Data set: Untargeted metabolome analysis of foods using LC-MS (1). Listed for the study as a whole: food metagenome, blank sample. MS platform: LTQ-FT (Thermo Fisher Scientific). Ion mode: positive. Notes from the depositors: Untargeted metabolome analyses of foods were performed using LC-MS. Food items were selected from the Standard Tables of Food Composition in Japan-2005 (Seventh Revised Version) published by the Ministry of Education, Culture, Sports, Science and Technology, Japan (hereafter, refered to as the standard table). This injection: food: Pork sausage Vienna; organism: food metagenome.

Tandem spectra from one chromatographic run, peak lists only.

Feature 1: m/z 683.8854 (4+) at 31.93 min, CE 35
peak_mz: [1961.0326, 1918.3307, 1913.4803, 1901.2126, 1841.1586, 1828.3323, 1789.9789, 1086.9767, 1006.4848, 912.6088, 909.6108, 873.4792, 864.1570, 822.3356, 816.1176, 815.5023, 812.6686, 795.4084, 794.5413, 789.6630, 767.1162, 757.2801, 752.0590, 746.1138, 725.0881, 673.6250, 655.5024, 641.2949, 616.6856, 608.9525, 592.4224, 576.5576, 568.2505, 544.0574, 511.7237, 479.5817]
rel: [56, 92, 178, 52, 265, 68, 144, 85, 58, 77, 69, 999, 235, 109, 70, 91, 52, 45, 64, 198, 75, 265, 52, 51, 317, 110, 195, 319, 128, 419, 188, 294, 81, 325, 189, 91]

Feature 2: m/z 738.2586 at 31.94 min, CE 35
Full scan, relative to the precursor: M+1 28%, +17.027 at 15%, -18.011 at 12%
peak_mz: [729.2742, 725.8622, 721.1699, 720.2505, 715.8038, 713.4093, 711.4260, 704.1634, 703.1647, 702.2515, 688.3431, 684.2204, 670.2272, 635.4940, 631.5770, 628.2570, 609.2788, 596.1298, 589.2719, 572.1689, 571.2209, 561.3862, 553.9692, 535.1841, 494.2010, 460.1044, 442.1153, 424.2283, 423.0754, 389.4610, 331.3160]
rel: [27, 31, 28, 339, 28, 48, 24, 38, 31, 90, 21, 20, 33, 21, 25, 23, 150, 22, 999, 23, 92, 28, 37, 29, 79, 110, 39, 32, 21, 29, 22]

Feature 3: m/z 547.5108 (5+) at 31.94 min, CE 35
peak_mz: [1999.5646, 1978.9987, 1967.2474, 1965.9470, 1964.1039, 1859.3221, 1853.3358, 1835.8450, 767.2053, 725.1434, 716.3394, 715.4208, 655.4220, 649.5919, 643.6252, 641.7576, 640.3729, 630.1574, 621.8069, 609.0383, 592.4742, 576.8448, 568.3307, 561.5259, 512.0459, 510.3142, 492.0359, 481.3268, 480.1968, 479.4936, 464.3686, 457.1014, 447.3219, 446.6810, 432.6904, 417.8927]
rel: [709, 393, 138, 124, 131, 205, 999, 506, 120, 606, 88, 110, 588, 185, 95, 229, 89, 167, 180, 120, 126, 236, 114, 108, 986, 96, 116, 312, 214, 704, 89, 245, 110, 126, 292, 130]

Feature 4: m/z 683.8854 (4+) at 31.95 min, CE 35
peak_mz: [1999.8658, 1998.7484, 1997.4427, 1992.9279, 1983.1681, 1978.2504, 1969.0916, 1931.6156, 1928.2582, 1813.8077, 1087.6531, 1006.7707, 912.8115, 909.6031, 874.1516, 873.4629, 864.3059, 822.2604, 816.2617, 815.4495, 812.6837, 789.9221, 757.7674, 725.2366, 673.6753, 655.3679, 641.9844, 641.2791, 616.8730, 609.0079, 592.3923, 576.6052, 568.2014, 544.1852, 538.0925, 512.0634]
rel: [149, 395, 135, 117, 982, 71, 83, 132, 737, 69, 72, 116, 108, 73, 460, 999, 319, 205, 116, 143, 90, 221, 355, 507, 100, 257, 116, 229, 179, 457, 151, 431, 181, 473, 69, 280]

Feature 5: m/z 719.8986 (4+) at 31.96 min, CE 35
peak_mz: [1992.0681, 1987.5289, 1985.2384, 1967.6721, 1956.0643, 1950.6906, 1921.0320, 1914.7794, 1837.5944, 984.7637, 937.2065, 936.3900, 921.6929, 909.7288, 891.6380, 887.9725, 870.2435, 839.1057, 837.8300, 806.3002, 805.4265, 773.2054, 691.3582, 689.4730, 677.2787, 657.1164, 652.7561, 628.6922, 624.7081, 604.2970, 592.9611, 592.1760, 561.4752, 560.0553, 543.5368, 495.4490]
rel: [56, 38, 50, 127, 197, 46, 39, 52, 110, 65, 59, 135, 999, 54, 59, 114, 258, 91, 220, 44, 221, 416, 293, 228, 35, 191, 97, 173, 357, 103, 85, 208, 43, 91, 53, 49]

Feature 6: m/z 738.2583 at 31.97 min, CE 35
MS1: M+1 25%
peak_mz: [724.8571, 721.1710, 720.1052, 709.1816, 703.3480, 702.2985, 694.4122, 684.7208, 680.8265, 676.1446, 665.1897, 630.1111, 622.3711, 609.1772, 606.1219, 591.3082, 589.2781, 572.0043, 571.1055, 494.2357, 487.4767, 460.2188, 446.9578, 442.3235]
rel: [23, 35, 365, 41, 24, 94, 72, 40, 50, 29, 29, 55, 29, 113, 69, 43, 999, 33, 78, 52, 21, 124, 30, 21]

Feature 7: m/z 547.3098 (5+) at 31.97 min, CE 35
peak_mz: [1995.9197, 725.8044, 725.0355, 715.4506, 697.9762, 670.8216, 656.0293, 655.3301, 642.5373, 641.3801, 640.3122, 630.1993, 622.4159, 621.4464, 610.8579, 609.0019, 601.4140, 600.7262, 592.9867, 592.2881, 576.5914, 568.3262, 529.9127, 524.8277, 511.9219, 510.1270, 505.6774, 495.0757, 481.1167, 479.6456, 456.9878, 447.3111, 446.3439, 432.7567, 417.7234, 408.2014]
rel: [115, 180, 400, 102, 119, 92, 185, 407, 77, 163, 77, 93, 97, 166, 75, 209, 118, 142, 143, 99, 92, 114, 135, 136, 999, 153, 225, 79, 322, 707, 436, 295, 140, 95, 89, 76]

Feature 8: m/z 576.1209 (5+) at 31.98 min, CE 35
peak_mz: [1987.4591, 1948.4281, 1857.8552, 1803.5336, 812.5189, 805.2674, 773.2241, 715.4606, 697.8038, 694.5843, 693.7687, 692.4852, 691.7974, 691.1818, 689.5747, 665.2470, 657.1661, 652.8417, 628.7905, 625.3553, 624.5870, 593.1569, 592.3207, 560.0693, 553.3203, 541.5209, 527.6508, 522.5096, 517.3222, 503.1090, 498.0975, 495.2007, 492.9200, 468.7195, 444.4429, 420.2646]
rel: [91, 99, 85, 472, 143, 157, 575, 205, 105, 102, 311, 76, 295, 348, 234, 82, 356, 108, 358, 144, 243, 112, 353, 321, 191, 190, 316, 103, 378, 186, 81, 350, 917, 999, 433, 145]

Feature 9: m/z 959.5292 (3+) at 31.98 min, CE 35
peak_mz: [1996.2146, 1994.2537, 1990.2161, 1988.0901, 1968.0382, 1967.3165, 1964.4764, 1959.6814, 1927.5378, 1895.2317, 1884.9938, 1858.1620, 1842.4911, 1256.9279, 1256.1335, 1208.5177, 1207.5605, 1199.1487, 1159.8828, 1159.0071, 1149.9712, 1030.5814, 921.7309, 915.4974, 912.3039, 902.8882, 873.4141, 870.2515, 837.8090, 806.1795, 805.2690, 773.5405, 722.1364, 561.3925, 464.4381, 367.3108]
rel: [191, 59, 77, 51, 45, 50, 45, 999, 71, 82, 53, 62, 63, 197, 366, 250, 619, 45, 462, 689, 70, 51, 742, 57, 61, 78, 66, 504, 408, 48, 156, 50, 53, 93, 72, 85]

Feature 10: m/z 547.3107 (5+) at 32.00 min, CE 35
peak_mz: [1990.3610, 1984.3446, 1981.1405, 1980.1384, 1972.2484, 1955.1146, 1952.8466, 1937.3973, 1875.1261, 725.2805, 715.3932, 694.1530, 670.1989, 655.9321, 655.2414, 649.7789, 641.5446, 640.5883, 621.5154, 618.7113, 617.7798, 616.8192, 609.2359, 600.9919, 593.1176, 592.0701, 576.6000, 529.4114, 514.9753, 512.0460, 505.5192, 481.1599, 479.5463, 456.9551, 447.2814, 432.7133]
rel: [347, 348, 108, 91, 87, 111, 138, 265, 83, 357, 112, 185, 87, 212, 402, 87, 104, 140, 141, 88, 79, 115, 151, 176, 90, 112, 220, 89, 126, 999, 302, 192, 471, 238, 368, 454]

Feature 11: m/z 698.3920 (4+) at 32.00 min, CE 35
peak_mz: [1997.5775, 1987.0731, 1980.6044, 1954.4283, 1919.5255, 1893.4246, 1831.3219, 941.8752, 941.1889, 909.4548, 892.6445, 844.0801, 841.2957, 809.6205, 808.9949, 795.8506, 777.0169, 776.2664, 744.8484, 743.9613, 685.8992, 680.7670, 670.1486, 669.4988, 660.2357, 632.1779, 627.8860, 606.7058, 595.8876, 593.1753, 582.6606, 563.2363, 543.4501, 530.9944, 511.9122, 498.8709]
rel: [154, 56, 71, 134, 56, 468, 63, 68, 71, 74, 999, 155, 296, 74, 96, 74, 115, 193, 117, 443, 66, 68, 64, 370, 87, 60, 374, 112, 345, 62, 160, 296, 62, 114, 64, 73]

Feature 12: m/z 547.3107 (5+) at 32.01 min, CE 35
peak_mz: [1989.4264, 1985.0863, 1969.2961, 1967.7372, 1936.7693, 1935.8102, 1914.5616, 1858.1073, 724.9401, 715.4334, 694.2390, 655.4562, 641.5762, 630.4099, 621.5334, 609.0281, 600.9312, 593.0942, 592.0314, 579.6371, 576.7147, 561.3360, 538.3972, 524.4619, 511.8586, 505.3923, 498.3177, 493.5822, 481.1719, 479.5461, 473.8494, 456.7186, 447.1830, 446.3599, 432.5938, 408.5473]
rel: [160, 354, 484, 96, 359, 111, 239, 94, 458, 143, 94, 490, 204, 102, 129, 370, 97, 172, 211, 114, 257, 86, 152, 109, 999, 192, 78, 115, 196, 733, 102, 340, 261, 143, 323, 206]
